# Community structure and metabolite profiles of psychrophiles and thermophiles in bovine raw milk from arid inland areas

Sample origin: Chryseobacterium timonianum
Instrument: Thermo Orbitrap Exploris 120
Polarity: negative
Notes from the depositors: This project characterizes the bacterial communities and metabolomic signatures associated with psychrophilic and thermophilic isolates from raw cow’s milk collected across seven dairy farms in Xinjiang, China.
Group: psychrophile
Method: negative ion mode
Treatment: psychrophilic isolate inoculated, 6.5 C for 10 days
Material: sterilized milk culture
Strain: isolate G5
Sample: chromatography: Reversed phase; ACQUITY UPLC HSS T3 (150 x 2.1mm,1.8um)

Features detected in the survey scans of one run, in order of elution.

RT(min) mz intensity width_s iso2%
4.39 605.2250 1.8e4 2 -
4.40 353.1948 3.1e4 3 -
4.40 321.1843 2.3e4 2 -
4.40 573.2598 1.5e4 2 -
4.40 211.0465 1.3e4 9 -
4.40 238.0724 1.3e4 2 -
4.41 201.1134 1.7e4 6 -
4.42 127.0151 3.4e4 103 -
4.42 173.1184 1.5e4 2 -
4.42 535.0676 1.4e4 4 -
4.44 194.9168 2.7e4 6 -
4.44 199.1341 1.7e4 16 -
4.44 163.0403 1.2e4 6 -
4.44 417.0025 1.8e4 29 -
4.45 283.1918 1.6e5 3 -
4.45 129.0559 9.3e4 3 -
4.46 283.1045 2.6e4 2 -
4.46 257.1396 1.9e4 2 -
4.46 583.3609 4.5e4 7 -
4.46 344.2190 1.3e4 2 -
4.47 491.1928 2.6e4 2 -
4.47 215.1654 1.7e4 4 -
4.47 723.3244 1.2e4 2 -
4.47 144.0456 6.7e4 4 -
4.47 225.1498 2.2e4 2 -
4.47 207.1028 1.7e4 2 -
4.47 355.0194 1.7e4 25 -
4.47 295.1554 1.7e4 3 -
4.47 345.0840 1.2e4 2 -
4.47 201.1498 1.2e4 3 -
4.48 325.0183 1.4e5 25 -
4.48 350.0402 1.3e5 28 -
4.48 387.9703 5.3e4 26 -
4.48 223.0286 2.9e4 4 -
4.48 252.0736 3.1e4 2 -
4.48 221.0821 1.8e4 4 -
4.49 289.0411 4.2e4 26 -
4.49 388.9671 3.9e4 24 -
4.49 213.1134 1.6e4 4 -
4.50 211.1341 1.4e5 2 -
4.50 100.9338 9.1e4 10 -
4.50 213.0559 6.5e4 4 -
4.50 335.0460 5.2e4 25 -
4.50 219.9840 1.7e4 4 -
4.50 288.0441 7.4e4 24 -
4.51 404.9804 6.1e4 27 -
4.51 236.9794 4.4e4 7 -
4.51 391.0183 1.5e4 11 -
4.51 195.9127 1.2e4 7 -
4.52 344.9789 3.6e4 3 -
4.52 607.1133 3.5e4 3 -
4.52 539.1483 1.7e4 2 -
4.52 101.0246 9.8e4 10 -
4.52 280.9832 2.1e4 3 -
4.52 552.1734 1.5e4 3 -
4.52 327.0151 1.4e4 8 -
4.53 523.0965 6.9e4 3 -
4.53 693.3501 2.2e4 3 -
4.53 301.1117 1.5e4 2 -
4.54 194.9165 2.6e4 7 -
4.54 194.9167 2.2e4 12 -
4.54 353.2334 1.8e4 5 -
4.54 126.0310 1.6e4 8 -
4.54 317.0459 1.3e4 2 -
4.55 309.1711 3.7e4 2 -
4.55 327.2181 3.1e4 4 -
4.55 285.1347 3.0e4 5 -
4.55 352.9568 1.3e4 18 -
4.56 279.1605 1.5e4 3 -
4.56 211.0617 1.4e4 2 -
4.56 361.0356 1.4e5 2 9
4.57 619.2619 6.7e4 2 -
4.57 137.0245 3.2e4 10 -
4.57 329.2338 2.9e4 7 -
4.57 271.1919 2.0e4 5 -
4.57 209.0672 9.4e4 28 -
4.58 182.9888 2.3e4 14 -
4.58 213.1498 1.4e4 3 -
4.58 149.0468 1.2e4 16 -
4.59 642.0930 1.2e4 20 -
4.60 151.0403 6.3e4 3 -
4.60 473.1821 4.5e4 3 -
4.60 348.9712 2.4e4 42 -
4.60 519.1880 2.0e4 2 -
4.60 241.1447 2.8e4 5 -
4.60 269.0857 2.4e4 2 -
4.60 323.8995 2.0e4 2 -
4.61 130.0875 9.0e4 51 -
4.61 301.0359 1.3e4 5 -
4.61 104.9292 1.2e4 39 -
4.61 402.9291 1.2e4 7 -
4.62 383.1172 2.8e4 2 -
4.62 348.2394 2.8e4 2 -
4.62 246.9055 1.6e4 2 -
4.63 309.1712 9.2e4 2 -
4.63 223.0287 4.7e4 3 -
4.63 244.9085 1.7e4 2 -
4.63 395.0986 1.6e4 2 -
4.63 348.0116 1.5e4 2 -
4.63 241.0395 1.4e4 3 -
4.63 351.2179 1.3e4 8 -
4.64 101.0246 9.5e4 41 -
4.64 114.0199 1.2e4 6 -
4.65 196.9844 5.4e4 3 -
4.65 593.1317 2.1e4 2 -
4.65 227.1291 1.9e4 3 -
4.65 325.1691 1.4e4 3 -
4.66 330.9988 3.8e4 193 -
4.66 209.1186 1.6e4 3 -
4.66 129.0559 1.1e5 15 -
4.66 261.1169 5.6e4 2 -
4.66 215.1656 1.7e4 3 -
4.66 361.0423 1.6e4 2 -
4.66 281.1761 1.5e4 7 -
4.66 421.1870 1.3e4 2 -
4.67 286.2110 1.6e4 3 -
4.68 175.0500 2.1e4 23 -
4.68 508.9549 1.7e4 29 -
4.68 102.9570 1.3e4 5 -
4.68 187.1090 1.2e4 25 -
4.68 258.9994 1.2e4 5 -
4.68 285.2075 1.0e5 3 -
4.68 587.1096 7.1e4 2 -
4.68 194.8968 2.7e4 14 -
4.68 439.2160 1.9e4 2 -
4.68 320.0425 1.6e4 2 -
4.68 331.2496 1.2e4 2 -
4.68 194.8903 1.2e4 4 -
4.69 285.1264 5.2e4 2 -
4.69 311.0751 2.3e4 2 -
4.69 154.9988 1.2e4 8 -
4.69 555.1155 3.5e4 4 -
4.69 388.9794 1.2e4 13 -
4.69 307.1920 1.2e4 6 -
4.70 138.9708 1.2e4 4 -
4.70 100.9338 1.7e5 5 -
4.70 733.3454 4.4e4 2 -
4.71 309.1710 1.6e5 3 -
4.71 394.9761 3.2e4 3 -
4.71 409.0964 2.5e4 3 -
4.71 863.4082 2.3e4 2 -
4.71 158.0096 1.3e4 2 -
4.71 450.9954 1.2e4 3 -
4.71 256.0731 1.5e5 26 -
4.71 164.9274 2.0e4 52 -
4.71 207.0664 1.6e4 3 -
4.71 312.0954 1.6e4 8 -
4.71 166.9988 1.4e4 4 -
4.71 865.3172 1.4e4 3 -
4.72 807.2911 1.8e5 3 19
4.72 752.3509 1.0e5 2 15
4.72 118.9271 8.0e4 20 -
4.72 269.1315 7.6e4 2 -
4.72 326.9271 1.6e4 2 -
4.72 369.0568 1.4e4 2 -
4.72 391.0185 1.4e4 10 -
4.72 110.0250 1.3e4 8 -
4.72 430.9771 1.1e5 22 -
4.72 220.1462 1.1e5 2 -
4.72 373.1656 6.1e4 2 -
4.72 411.1123 5.5e4 2 -
4.72 423.1339 5.5e4 3 -
4.72 391.1071 4.5e4 2 -
4.72 983.5378 3.9e4 2 -
4.72 803.3480 3.5e4 2 -
4.72 351.1346 2.8e4 2 -
4.72 352.9995 2.6e4 4 -
4.72 353.0138 2.0e4 4 -
4.72 351.9575 2.0e4 2 -
4.72 378.1536 1.9e4 2 -
4.72 130.0511 1.7e4 5 -
4.72 198.0045 1.5e4 26 -
4.72 267.0727 1.2e4 4 -
4.72 787.3231 1.2e4 1 -
4.72 491.1219 1.2e4 3 -
4.73 129.0558 1.3e5 3 -
4.73 361.1632 9.6e4 2 -
4.73 587.3598 8.5e4 2 -
4.73 467.2288 6.2e4 2 -
4.73 333.0229 4.0e4 20 -
4.73 467.1415 3.9e4 3 -
4.73 387.9787 3.9e4 20 -
4.73 441.1065 3.4e4 1 -
4.73 270.2076 3.0e4 2 -
4.73 306.9983 2.8e4 13 -
4.73 407.1564 2.7e4 2 -
4.73 503.2507 2.2e4 2 -
4.73 162.0491 2.1e4 3 -
4.73 297.0837 2.0e4 1 -
4.73 433.0942 2.0e4 2 -
4.73 183.1028 1.7e4 5 -
4.73 377.2196 1.6e4 3 -
4.73 461.2550 1.4e4 2 -
4.73 429.1510 1.4e4 1 -
4.73 575.0540 1.3e4 3 -
4.73 198.9886 1.2e4 15 -
4.73 309.9920 1.0e5 22 -
4.73 327.1639 5.1e4 4 -
4.73 310.9893 4.6e4 17 -
4.73 310.1048 3.6e4 2 -
4.73 257.0772 3.2e4 20 -
4.73 246.8867 3.0e4 43 -
4.73 125.0246 3.0e4 64 -
4.73 507.0956 2.5e4 4 -
4.73 354.9575 1.9e4 11 -
4.73 179.0351 1.9e4 5 -
4.73 173.0556 1.7e4 17 -
4.73 313.1483 1.6e4 3 -
4.73 365.1637 1.3e4 1 -
4.73 382.9883 1.3e4 38 -
4.74 130.0875 8.5e4 7 -
4.74 111.0202 7.7e4 147 -
4.74 176.8951 4.3e4 47 -
4.74 194.9175 3.0e4 2 -
4.74 209.9344 1.3e4 23 -
4.74 445.0059 1.2e4 16 -
4.74 299.0988 2.0e4 10 -
4.74 369.1952 1.6e4 5 -
4.74 197.9100 1.4e4 41 -
4.75 805.2244 1.5e4 2 -
4.75 213.1497 1.4e4 8 -
4.75 164.0719 1.3e4 31 -
4.76 705.2988 8.4e4 2 -
4.76 369.2403 1.7e4 2 -
4.76 253.0932 1.5e4 10 -
4.76 247.0409 1.4e4 20 -
4.76 167.0351 1.2e4 2 -
4.76 129.0559 1.1e5 4 -
4.76 491.0993 3.2e4 3 -
4.76 545.0647 2.1e4 16 -
4.76 102.9336 1.6e4 1 -
4.77 229.1812 1.5e4 2 -
4.77 128.0355 4.4e4 124 -
4.77 267.0730 2.1e4 2 -
4.77 143.0715 1.6e4 6 -
4.78 429.9807 3.0e4 19 -
4.78 245.0440 2.9e4 16 -
4.78 295.1555 2.2e4 2 -
4.78 255.0798 2.1e4 2 -
4.78 206.1552 2.0e4 4 -
4.78 229.0507 1.7e4 3 -
4.78 156.0669 1.2e4 19 -
4.78 327.2181 1.9e4 4 -
4.78 573.2352 1.5e4 2 -
4.79 238.0725 2.7e4 2 -
4.79 277.1449 1.5e5 3 -
4.79 257.0696 1.2e5 30 -
4.79 443.0889 4.6e4 2 -
4.79 343.1554 4.4e4 2 -
4.79 194.9169 2.9e4 7 -
4.79 283.1013 2.6e4 2 -
4.79 325.1482 2.4e4 2 -
4.79 340.7963 1.9e4 8 -
4.79 543.0149 1.8e4 3 -
4.79 105.0195 1.6e4 20 -
4.79 506.0846 1.5e4 4 -
4.80 129.0195 3.3e4 61 -
4.80 271.1918 2.0e4 6 -
4.80 377.0699 1.6e4 2 -
4.80 307.1919 1.3e4 4 -
4.80 239.0676 9.7e4 3 -
4.80 651.1222 6.7e4 2 -
4.81 351.2180 1.2e4 6 -
4.81 283.1108 2.8e4 2 -
4.81 426.9682 1.7e4 1 -
4.81 529.1262 1.6e4 3 -
4.82 286.9764 1.9e4 2 -
4.82 481.1090 1.2e4 2 -
4.82 268.8688 1.2e4 7 -
4.83 425.1033 5.9e4 2 -
4.83 416.9598 1.5e4 20 -
4.84 129.0558 1.1e5 2 -
4.84 329.2337 4.2e4 4 -
4.84 432.9756 1.9e4 15 -
4.84 267.1968 1.9e4 3 -
4.84 225.1499 1.3e4 3 -
4.84 539.1456 5.2e4 2 -
4.84 321.1841 1.4e4 3 -
4.84 402.9293 1.2e4 9 -
4.84 388.9785 1.2e4 3 -
4.85 372.8086 1.4e4 19 -
4.85 287.2231 6.9e4 3 -
4.85 385.1328 3.5e4 4 -
4.85 194.8967 2.7e4 29 -
4.85 215.1655 1.8e4 3 -
4.86 227.1654 1.2e4 12 -
4.86 173.0360 1.2e4 2 -
4.86 271.0614 3.9e4 2 -
4.86 487.3434 1.2e4 2 -
4.87 287.1220 4.2e4 2 -
4.87 335.2232 1.6e4 18 -
4.87 191.9466 1.3e4 23 -
4.87 305.1762 1.2e4 2 -
4.87 129.0559 1.1e5 3 -
4.88 130.0875 8.3e4 12 -
4.88 547.2925 1.2e4 2 -
4.88 444.9732 3.4e4 2 -
4.88 139.0038 1.3e4 17 -
4.88 223.1342 1.3e4 4 -
4.89 263.1292 2.4e4 2 -
4.89 241.1811 1.4e4 7 -
4.89 701.2969 1.2e4 3 -
4.89 327.1639 3.0e4 4 -
4.89 241.1448 1.9e4 5 -
4.89 194.8909 1.2e4 5 -
4.89 187.1089 1.2e4 22 -
4.89 380.0328 1.2e4 3 -
4.90 251.1656 2.3e4 3 -
4.90 350.9677 1.5e4 15 -
4.90 341.1793 5.0e4 4 -
4.90 194.9166 3.6e4 9 -
4.90 338.7954 1.5e4 13 -
4.91 114.0199 1.2e4 10 -
4.91 331.1047 3.0e4 3 -
4.92 474.9673 1.1e5 2 -
4.92 118.9270 6.2e4 3 -
4.92 539.1199 1.8e4 3 -
4.92 301.0721 1.7e4 1 -
4.92 249.1499 1.5e4 3 -
4.92 334.7979 1.3e4 19 -
4.92 346.9743 1.3e4 2 -
4.92 129.0559 9.9e4 3 -
4.92 715.1343 4.8e4 3 -
4.92 195.9123 1.4e4 5 -
4.93 213.0957 5.7e4 2 -
4.93 283.1918 1.4e5 3 -
4.93 791.3358 6.9e4 2 -
4.93 102.9570 1.3e4 13 -
4.94 316.0178 1.3e5 2 15
4.94 374.2551 2.9e4 3 -
4.94 383.1171 1.9e4 3 -
4.94 854.3301 1.2e4 1 -
4.94 277.1447 1.3e5 2 -
4.94 351.2177 1.3e4 7 -
4.94 387.9698 1.3e4 2 -
4.94 404.9804 1.2e4 5 -
4.94 110.0250 1.2e4 24 -
4.95 286.2108 3.6e4 3 -
4.95 180.0305 1.2e4 3 -
4.96 118.9270 6.3e4 1 -
4.96 545.1212 3.5e4 2 -
4.96 309.2075 3.0e4 11 -
4.96 593.1388 2.7e4 2 -
4.96 341.1089 1.5e4 3 -
4.96 339.0400 1.4e4 1 -
4.96 212.0566 1.3e4 1 -
4.96 230.9090 1.3e4 5 -
4.96 339.1637 2.0e4 8 -
4.97 173.0555 1.3e4 18 -
4.97 351.1844 1.2e4 3 -
4.97 507.1024 7.5e4 3 -
4.97 314.9392 7.1e4 3 104
4.97 607.0277 3.3e4 3 -
4.97 194.9172 3.0e4 8 -
4.97 165.0560 2.8e4 3 -
4.97 318.9332 2.7e4 2 -
4.97 569.1313 2.7e4 4 -
4.97 570.0978 2.0e4 3 -
4.97 479.3019 1.3e4 2 -
4.97 201.1133 1.3e4 21 -
4.98 327.1641 3.0e4 2 -
4.98 118.9270 6.3e4 1 -
4.98 303.0038 2.3e4 35 -
4.98 297.1169 2.1e4 2 -
4.98 193.9111 1.3e4 29 -
4.98 479.0192 1.2e4 3 -
4.99 251.1656 3.2e4 3 -
4.99 241.0331 1.6e4 42 -
4.99 159.0665 1.3e4 7 -
5.00 111.0090 1.6e4 12 -
5.00 312.2267 1.5e4 7 -
5.00 154.9988 1.3e4 25 -
5.01 415.0462 4.8e4 2 -
5.01 297.1628 3.7e4 2 -
5.01 267.1603 1.3e4 5 -
5.01 312.9637 1.2e4 9 -
5.02 297.2075 1.9e4 3 -
5.02 287.2231 1.2e4 2 -
5.02 386.9226 4.2e4 2 -
5.02 390.9163 2.9e4 2 -
5.02 235.9955 1.7e4 5 -
5.02 879.0716 1.2e4 2 -
5.02 387.9701 1.2e4 11 -
5.03 388.9194 5.9e4 2 -
5.03 779.1469 4.4e4 2 -
5.03 315.2544 1.7e4 12 -
5.03 208.0545 1.3e4 55 -
5.03 129.0559 1.1e5 7 -
5.03 535.0028 1.2e4 5 -
5.04 350.8970 1.1e5 2 53
5.04 348.9000 6.8e4 2 -
5.04 118.9270 6.4e4 4 -
5.04 394.8679 2.5e4 37 -
5.04 291.1606 2.5e4 5 -
5.04 469.3651 1.3e4 2 -
5.04 354.8911 1.2e4 1 -
5.04 325.2024 1.2e4 5 -
5.04 327.2544 1.4e4 16 -
5.05 152.0355 9.5e4 5 -
5.05 494.9698 2.6e4 2 -
